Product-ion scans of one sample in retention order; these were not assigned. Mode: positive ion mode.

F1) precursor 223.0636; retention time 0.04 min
top, > 50 %	173.5178,173.5273,209.0133
high, 15–50 %	56.1075,57.3822,59.8519,69.2665,81.2423,91.4701,209.1476,212.0570

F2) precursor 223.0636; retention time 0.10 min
top, > 50 %	209.0131
high, 15–50 %	60.0460,170.9418

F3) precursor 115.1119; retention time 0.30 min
top, > 50 %	91.0582
high, 15–50 %	90.9484,96.9960
mid, 4–15 %	51.9906,81.0009,93.0372,95.0167,100.9481,108.9590

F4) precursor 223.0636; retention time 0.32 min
top, > 50 %	173.5260,209.0138
high, 15–50 %	52.1487,59.3816,68.3757,69.5941,77.4101,79.1808,79.5455,82.9169,93.4621,98.4967,119.5469

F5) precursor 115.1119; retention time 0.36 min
top, > 50 %	91.0577
high, 15–50 %	90.9485,96.9960
mid, 4–15 %	81.0009,92.0577,95.0166,108.9592,109.0423

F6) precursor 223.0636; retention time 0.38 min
top, > 50 %	76.9933,87.0736,149.0244,189.7796

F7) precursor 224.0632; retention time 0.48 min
top, > 50 %	209.0131
high, 15–50 %	89.0959,117.8683,139.1219,169.0061,210.0144

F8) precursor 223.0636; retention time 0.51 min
top, > 50 %	209.0137
high, 15–50 %	84.9602,102.9370,173.8496

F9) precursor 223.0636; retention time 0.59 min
top, > 50 %	209.0128
high, 15–50 %	53.9494,84.9049,128.0595,150.9376

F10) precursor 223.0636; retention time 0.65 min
top, > 50 %	209.0133
high, 15–50 %	169.0456,181.1459,209.0026

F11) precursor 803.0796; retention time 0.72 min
top, > 50 %	283.0193
mid, 4–15 %	246.9991,265.0108
low, ≤ 4 %	266.8524,410.2549,506.6188,586.8278

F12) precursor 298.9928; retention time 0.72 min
top, > 50 %	130.9393,196.9541,214.9645,283.0336
high, 15–50 %	91.0580,106.8911,121.0843,130.9183,232.9293,243.8677,284.0317,285.0302

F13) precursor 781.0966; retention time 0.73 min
top, > 50 %	98.9845
high, 15–50 %	127.0400,207.0070
mid, 4–15 %	55.0684,207.7584,225.0167,243.0287,303.2766,315.0217,320.9076,347.8918,495.7297,577.6970,635.1234

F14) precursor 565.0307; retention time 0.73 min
top, > 50 %	286.9906,305.0011
mid, 4–15 %	55.0725,57.9226,78.9781,101.9583,142.9490,166.7933,244.7970,244.9812,477.9606

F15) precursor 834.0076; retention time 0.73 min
top, > 50 %	334.9054,394.9243
high, 15–50 %	76.9298,115.1311,170.8993,310.9035,364.9144,418.9240,617.1277,625.8881,714.3865

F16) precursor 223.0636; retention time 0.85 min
top, > 50 %	209.0132
high, 15–50 %	50.0092,61.0553,61.0604,87.9592,100.9031,216.9885

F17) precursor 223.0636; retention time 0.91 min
top, > 50 %	209.0134
high, 15–50 %	91.0579,116.0352,137.0289

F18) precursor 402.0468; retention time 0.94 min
top, > 50 %	203.0115
high, 15–50 %	185.0010,202.0041,244.0381,271.0490
mid, 4–15 %	158.9865,158.9988,175.0168,183.9934,200.9958,212.0133,226.0293,269.0334,270.0558

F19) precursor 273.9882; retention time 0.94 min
top, > 50 %	146.9980,158.9854
high, 15–50 %	114.9726,122.9775,157.9906,158.9990,183.9945,202.0054,203.0126
mid, 4–15 %	131.9750,140.9881,143.9750,175.0177,185.0023

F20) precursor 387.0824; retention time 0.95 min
top, > 50 %	169.0287,187.0391
high, 15–50 %	205.0515
low, ≤ 4 %	83.0690,98.9094,112.8951,141.8657,175.9700,354.6622

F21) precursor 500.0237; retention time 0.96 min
top, > 50 %	203.0115,238.9515,271.0490
high, 15–50 %	202.0053,244.0385,269.0345,315.0416
mid, 4–15 %	183.9940,185.0021,226.0288,256.0401,270.0537,271.0260,402.4924

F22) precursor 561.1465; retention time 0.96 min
top, > 50 %	169.0287,187.0391
high, 15–50 %	228.0655,240.0656
mid, 4–15 %	205.0514
low, ≤ 4 %	515.2051

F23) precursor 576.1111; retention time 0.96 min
top, > 50 %	271.0489
high, 15–50 %	202.0053,203.0118,244.0400,269.0349,315.0400
mid, 4–15 %	185.0018,212.0130,226.0291,244.0270,270.0559,272.0536,283.0208,299.0219

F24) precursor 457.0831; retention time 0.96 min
top, > 50 %	283.0190
high, 15–50 %	197.0542,251.0305,293.0399
mid, 4–15 %	58.0362,156.8307,180.0286,193.0512,223.0002,269.7159,349.7135

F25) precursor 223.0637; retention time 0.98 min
top, > 50 %	209.0131
high, 15–50 %	80.0874,97.8960,191.2063

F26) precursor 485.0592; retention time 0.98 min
top, > 50 %	169.0285,187.0392
high, 15–50 %	240.0679
mid, 4–15 %	205.0512,228.0674,231.0305
low, ≤ 4 %	62.9340,83.0113,208.7857,299.6798,346.3106,383.8751

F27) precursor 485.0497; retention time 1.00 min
top, > 50 %	187.0392
high, 15–50 %	169.0286,228.0673
mid, 4–15 %	205.0515,231.0299,240.0674
low, ≤ 4 %	73.0315,91.0942,433.1956

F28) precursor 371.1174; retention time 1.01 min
top, > 50 %	180.0270,197.0535
high, 15–50 %	91.0577,155.0440,171.0616,189.0722,285.0122
mid, 4–15 %	116.0106,212.0891,224.0897,303.0219
low, ≤ 4 %	78.9773,268.9797,355.0468

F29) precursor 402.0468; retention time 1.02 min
top, > 50 %	203.0116
high, 15–50 %	185.0009,202.0049,244.0398,271.0513
mid, 4–15 %	158.9863,183.9948,270.0537
low, ≤ 4 %	157.9913,171.0889

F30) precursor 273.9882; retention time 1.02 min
top, > 50 %	146.9980,158.9856
high, 15–50 %	158.9987,202.0046
mid, 4–15 %	80.9335,98.8666,101.9502,109.8790,113.9644,122.9771,157.9913,178.8515,203.0132,216.1247

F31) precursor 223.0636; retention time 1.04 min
top, > 50 %	173.5252,209.0132
high, 15–50 %	56.3370,59.1235,84.6046,91.0583,102.8668,140.5835
mid, 4–15 %	63.4547,138.7750

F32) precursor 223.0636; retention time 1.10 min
top, > 50 %	209.0138
high, 15–50 %	53.9419,87.8897,89.0422,100.9489,140.8251,165.8347

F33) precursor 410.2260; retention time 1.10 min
top, > 50 %	152.0684
high, 15–50 %	299.1455
mid, 4–15 %	263.1255
low, ≤ 4 %	130.0869,131.8468,212.0395,258.8142,259.3092,311.8109,317.1586,383.8686

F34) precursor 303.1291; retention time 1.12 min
top, > 50 %	174.0511
high, 15–50 %	85.0458,138.1609,203.1107

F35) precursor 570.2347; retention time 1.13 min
top, > 50 %	222.0814,268.0870
mid, 4–15 %	89.0635,130.0872,196.1335,205.1976,438.4608

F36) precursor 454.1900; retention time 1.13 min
top, > 50 %	174.0504
mid, 4–15 %	160.9763,333.1703,346.0155,387.9792

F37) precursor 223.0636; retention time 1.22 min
top, > 50 %	209.0132
high, 15–50 %	63.8835,85.1165,138.0795,206.0919

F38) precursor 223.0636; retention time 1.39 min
top, > 50 %	209.0132
high, 15–50 %	59.9453,85.9833,111.1189,120.0044,122.9746,167.9063

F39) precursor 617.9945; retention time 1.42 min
top, > 50 %	81.0338
mid, 4–15 %	104.1031,139.0914,158.9402,299.2171,462.8643,508.8802

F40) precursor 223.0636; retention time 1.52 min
top, > 50 %	209.0116
high, 15–50 %	127.9934
mid, 4–15 %	51.9432,60.9299,68.9224,89.0024,90.0947,91.0583,107.1257,216.1740

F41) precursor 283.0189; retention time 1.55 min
top, > 50 %	134.0975
high, 15–50 %	53.8941,84.0455,132.8562,134.0918,226.1619

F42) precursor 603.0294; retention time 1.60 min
top, > 50 %	81.0342
high, 15–50 %	61.9258,136.9503,242.2330,300.1660,420.2900

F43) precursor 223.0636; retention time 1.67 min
top, > 50 %	209.0133
high, 15–50 %	60.8969,62.0768,89.0858,108.9775,172.0671,203.0623,204.9690

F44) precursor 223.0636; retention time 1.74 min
top, > 50 %	209.0129
high, 15–50 %	91.0579,121.0295,134.8950,139.0797,148.8834,163.9097,183.0571,185.2176,220.7735

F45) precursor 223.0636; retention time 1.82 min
top, > 50 %	57.0541,91.0581,140.1200,203.9525,216.2284

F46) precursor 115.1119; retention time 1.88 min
top, > 50 %	91.0577
high, 15–50 %	95.0167,96.9960
mid, 4–15 %	90.9486,108.9594

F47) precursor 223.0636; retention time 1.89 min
top, > 50 %	173.5197
high, 15–50 %	173.5288,209.0132
mid, 4–15 %	51.4234,51.5063,63.7394,93.2269,93.8851,106.5449,132.3564,142.4179

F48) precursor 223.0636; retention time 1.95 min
top, > 50 %	209.0131
high, 15–50 %	76.0664,76.9685,77.9116,83.9201,189.9177,214.8145

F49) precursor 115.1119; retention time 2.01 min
top, > 50 %	91.0582
high, 15–50 %	90.9485,96.9961
mid, 4–15 %	76.0385,81.0010,93.0372,95.0166,100.0972,108.9594

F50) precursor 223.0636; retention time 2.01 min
top, > 50 %	209.0134
high, 15–50 %	52.0339,77.9330,91.0580,95.9617,183.1346,188.2333

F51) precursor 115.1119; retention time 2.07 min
top, > 50 %	91.0582
high, 15–50 %	90.9486,95.0167,96.9961
mid, 4–15 %	81.0009,89.9307,108.9589,110.0466

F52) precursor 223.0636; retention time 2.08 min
top, > 50 %	209.0134
high, 15–50 %	61.0130,104.9827,150.0378

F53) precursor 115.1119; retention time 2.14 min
top, > 50 %	91.0582
high, 15–50 %	90.9486
mid, 4–15 %	53.9132,75.0380,81.0008,92.0994,95.0166,96.9960,100.1012,104.0261

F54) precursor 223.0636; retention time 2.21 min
top, > 50 %	173.5249
high, 15–50 %	209.0133
mid, 4–15 %	50.6957,50.7506,68.0115,68.1755,86.6180,93.1964,106.2650,111.4767,127.3276,173.5156,173.6327

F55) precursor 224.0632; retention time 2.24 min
top, > 50 %	173.5188,209.0127
high, 15–50 %	51.5206,56.5170,56.9914,57.5575,61.4980,66.6138,70.3667,87.7117,95.0642,167.4989,173.5279
mid, 4–15 %	51.5802

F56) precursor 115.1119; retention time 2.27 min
top, > 50 %	91.0576
high, 15–50 %	90.9485,96.9960
mid, 4–15 %	81.0008,95.0165,108.9588

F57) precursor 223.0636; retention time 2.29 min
top, > 50 %	64.9781,91.0580,92.0686,120.1613,138.9889

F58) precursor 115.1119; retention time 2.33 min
top, > 50 %	91.0582
high, 15–50 %	96.9961
mid, 4–15 %	81.0008,90.9483,92.0578,92.0616,93.0373,95.0166

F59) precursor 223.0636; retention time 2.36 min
top, > 50 %	91.0580,111.0609,157.8450,214.1697

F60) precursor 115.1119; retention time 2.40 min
top, > 50 %	91.0583
high, 15–50 %	96.9961
mid, 4–15 %	70.9082,81.0009,90.9483,92.0578,93.0375,95.0165,108.9590
low, ≤ 4 %	94.1156

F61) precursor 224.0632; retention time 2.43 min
top, > 50 %	209.0129
high, 15–50 %	83.0650,124.9971,135.1475,142.8673,153.1455,174.8739,190.1944

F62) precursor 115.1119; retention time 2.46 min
top, > 50 %	91.0576
high, 15–50 %	96.9957
mid, 4–15 %	72.9329,81.0009,90.9483,92.1018,95.0166,103.0149,105.0737,108.9590

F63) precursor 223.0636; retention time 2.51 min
top, > 50 %	209.0134
high, 15–50 %	61.8995,91.0582,136.0311,153.1879

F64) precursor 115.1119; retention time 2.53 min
top, > 50 %	91.0582
high, 15–50 %	90.9485
mid, 4–15 %	92.0579,93.0375,95.0165,96.9960,108.9592
low, ≤ 4 %	68.9673,79.8762

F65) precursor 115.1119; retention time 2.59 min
top, > 50 %	91.0576
high, 15–50 %	95.0168
mid, 4–15 %	81.0008,90.9483,92.0576,96.9959,108.9591
low, ≤ 4 %	100.8797

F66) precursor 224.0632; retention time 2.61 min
top, > 50 %	173.5240
high, 15–50 %	74.5914,179.6606,209.0132
mid, 4–15 %	98.7909,102.5422,115.3823,115.8370,126.7650,150.7111,169.9062,205.3979

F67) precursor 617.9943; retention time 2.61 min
top, > 50 %	81.0342
mid, 4–15 %	185.9560,191.0294,197.0716,236.7686,384.6788,393.0987,549.5305

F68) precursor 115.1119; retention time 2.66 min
top, > 50 %	91.0582
high, 15–50 %	96.9960
mid, 4–15 %	81.0009,90.9485,92.0577,95.0166,108.9593
low, ≤ 4 %	64.0801,69.0984

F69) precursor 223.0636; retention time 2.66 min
top, > 50 %	209.0139
mid, 4–15 %	54.8913,76.0690,91.0337,99.9442,182.8377

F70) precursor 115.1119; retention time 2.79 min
top, > 50 %	91.0582
high, 15–50 %	81.0009,90.9485,95.0165,96.9960
mid, 4–15 %	92.0579,93.0372,105.0739,108.9592

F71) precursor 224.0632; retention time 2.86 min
top, > 50 %	173.5237
mid, 4–15 %	63.3331,209.0128
low, ≤ 4 %	58.3652,62.6619,65.1191,72.1539,75.2433,95.3715,101.3381,108.7430,150.8214,180.5129

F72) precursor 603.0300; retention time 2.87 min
top, > 50 %	81.0341,233.1570,278.9288,426.8558,597.0673
high, 15–50 %	72.0068,148.1297,163.9221,448.7560

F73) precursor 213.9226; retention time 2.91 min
top, > 50 %	173.5249
high, 15–50 %	173.5156
mid, 4–15 %	60.6263,64.2072,70.5033,89.6033,91.1762,96.5257,127.7852,130.5772,156.3931,169.9339,176.7278,203.9400

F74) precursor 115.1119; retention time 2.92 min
top, > 50 %	91.0582
high, 15–50 %	90.9484,96.9960
mid, 4–15 %	58.9667,81.0009,92.0577,95.0165

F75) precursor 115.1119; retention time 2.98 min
top, > 50 %	91.0582
high, 15–50 %	81.0010,96.9960
mid, 4–15 %	84.0908,90.9484,93.0372,95.0167
low, ≤ 4 %	61.9353,92.0575

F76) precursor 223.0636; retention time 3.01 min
top, > 50 %	91.0581,97.0999
high, 15–50 %	59.0019,129.8810,137.0607,148.1949

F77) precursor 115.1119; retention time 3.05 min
top, > 50 %	91.0576
high, 15–50 %	90.9483,96.9960
mid, 4–15 %	56.0096,77.9807,81.0009,92.0578,95.0166,108.9593

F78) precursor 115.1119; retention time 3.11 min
top, > 50 %	91.0576
high, 15–50 %	90.9483,96.9961
mid, 4–15 %	95.0165,97.9299,106.8685,108.9592

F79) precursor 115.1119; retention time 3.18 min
top, > 50 %	91.0576
high, 15–50 %	90.9484,95.0168,96.9960
mid, 4–15 %	53.8937,64.8967,81.0009,84.0565,108.9591

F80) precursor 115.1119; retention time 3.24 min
top, > 50 %	91.0582
high, 15–50 %	95.0167
mid, 4–15 %	63.9766,81.0009,90.9483,92.0575,92.0617,96.9957,99.1007
low, ≤ 4 %	52.0015

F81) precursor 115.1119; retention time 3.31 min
top, > 50 %	91.0582
high, 15–50 %	90.9483,95.0166
mid, 4–15 %	78.8768,81.0702,90.9453,96.9957,108.9592

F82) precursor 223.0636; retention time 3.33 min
top, > 50 %	97.0212,160.2047,168.9507,182.7848

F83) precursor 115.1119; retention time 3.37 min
top, > 50 %	91.0576
mid, 4–15 %	81.0009,90.9483,93.0374,95.0164,96.9960,108.9591

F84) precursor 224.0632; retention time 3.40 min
top, > 50 %	67.9412,76.0845,155.9760,209.0133,218.2303
high, 15–50 %	61.8927

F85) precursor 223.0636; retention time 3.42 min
top, > 50 %	209.0129
high, 15–50 %	79.0088,85.9131,103.0199

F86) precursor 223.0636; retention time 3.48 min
top, > 50 %	173.5181,173.5273,209.0135
high, 15–50 %	52.1339,52.3226,56.2629,77.1807,94.5111,99.4229,122.7061,143.9852,157.3757,175.5652

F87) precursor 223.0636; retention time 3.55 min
top, > 50 %	173.5188,209.0136
high, 15–50 %	64.6812,66.1997,72.9997,89.5099,90.8111,99.7009,120.3516,147.2543,173.5280,180.4077

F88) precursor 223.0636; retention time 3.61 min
top, > 50 %	209.0132
high, 15–50 %	70.0169,85.1197,102.1334

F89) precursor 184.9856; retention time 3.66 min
top, > 50 %	173.5199
high, 15–50 %	116.9728,173.5289
mid, 4–15 %	52.3981,57.1122,69.8167,77.5629,94.5002,117.9805,148.4655

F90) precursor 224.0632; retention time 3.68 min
top, > 50 %	173.5199
high, 15–50 %	173.5290,209.0131
mid, 4–15 %	58.3212,73.5502,84.8159,94.7536,99.4302,128.6809,135.6624

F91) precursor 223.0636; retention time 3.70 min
top, > 50 %	173.5203
high, 15–50 %	52.7673,56.2363,56.2378,60.4070,65.2321,66.4075,74.7069,92.6654,124.3973,161.0090,178.5132,209.0131,216.3554

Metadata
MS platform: Thermo Fusion
This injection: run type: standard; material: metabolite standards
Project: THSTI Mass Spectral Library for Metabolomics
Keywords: metabolomics, standards
